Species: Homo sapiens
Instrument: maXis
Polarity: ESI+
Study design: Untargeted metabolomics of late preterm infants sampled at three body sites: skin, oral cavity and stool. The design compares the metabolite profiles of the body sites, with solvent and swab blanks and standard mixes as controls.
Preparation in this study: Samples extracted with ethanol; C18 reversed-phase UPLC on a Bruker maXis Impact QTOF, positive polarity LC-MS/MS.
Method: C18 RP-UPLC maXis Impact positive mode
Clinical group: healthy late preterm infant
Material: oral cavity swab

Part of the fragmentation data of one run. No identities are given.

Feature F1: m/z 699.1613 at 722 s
             m/e    intensity (%)
---------------------------------
         117.091               70
         175.133               51
         186.124               34
         233.175               33
         313.199               32
         380.246               66
         389.251               68
         409.267               90
         409.769               34
         438.289               94
         438.791               42
         447.293              100
         467.309               84
         467.812               37
         496.332               66
         496.832               33
         505.335               66
         525.352               61
         554.371               31
         563.378               53
         621.420               49
         679.463               55

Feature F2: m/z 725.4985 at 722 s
             m/e    intensity (%)
---------------------------------
         380.242                4
         389.255                4
         409.269                5
         438.288                6
         438.787                4
         445.275                4
         447.290                5
         467.310                5
         496.335                4
         496.836                4
         505.339                4
         525.350                6
         554.368                4
         619.401                4
         621.414                4
         679.465                7
         706.153               41
         706.489               45
         706.823               28
         707.156               11
         707.490                4
         725.499              100

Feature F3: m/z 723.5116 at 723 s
             m/e    intensity (%)
---------------------------------
         115.075               24
         117.090               25
         175.133               35
         380.246               19
         387.237               25
         409.268               21
         438.287               30
         438.795               26
         445.280               28
         466.304               21
         467.313               25
         496.329               34
         496.830               23
         561.363               25
         563.380               19
         619.401               23
         621.419               24
         679.462               23
         706.154               86
         706.485              100
         706.819               58
         707.159               20

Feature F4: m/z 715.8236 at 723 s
             m/e    intensity (%)
---------------------------------
          87.044                7
         115.076               12
         117.090               12
         175.132                6
         387.235                8
         389.251                6
         408.261                7
         409.265                7
         437.279                5
         438.289                6
         447.294               10
         467.312                6
         495.324                7
         496.831                6
         505.336                9
         524.342                5
         525.348                6
         563.375                9
         679.458                5
         712.142                6
         712.472                6
         715.821              100

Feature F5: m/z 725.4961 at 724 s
             m/e    intensity (%)
---------------------------------
         115.075                5
         261.134                5
         380.246                5
         409.268                7
         437.280                4
         438.288                9
         447.288                4
         466.307                5
         467.305                6
         496.331                5
         503.317                4
         505.332                5
         524.351                4
         554.378                5
         561.362                4
         621.416                4
         679.461                5
         706.151               33
         706.486               36
         706.821               26
         707.157               12
         725.499              100

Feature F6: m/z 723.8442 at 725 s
             m/e    intensity (%)
---------------------------------
         115.076               27
         117.092               22
         157.125               17
         175.133               18
         380.248               19
         409.263               30
         438.290               27
         445.276               24
         447.291               22
         466.297               19
         467.310               31
         467.815               18
         495.323               15
         496.329               23
         554.373               17
         561.359               16
         563.377               22
         621.422               22
         679.460               17
         706.151              100
         706.486               68
         706.825               36

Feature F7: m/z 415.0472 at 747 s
             m/e    intensity (%)
---------------------------------
          77.041                4
         105.034               40
         149.059              100
         150.060                4
         150.984               15
         168.994                6
         195.009                9
         212.984               14
         220.990                4
         230.994                4
         238.999               22
         240.001                3
         257.013                3
         265.014                5
         283.027               28
         284.023                3
         285.068                3
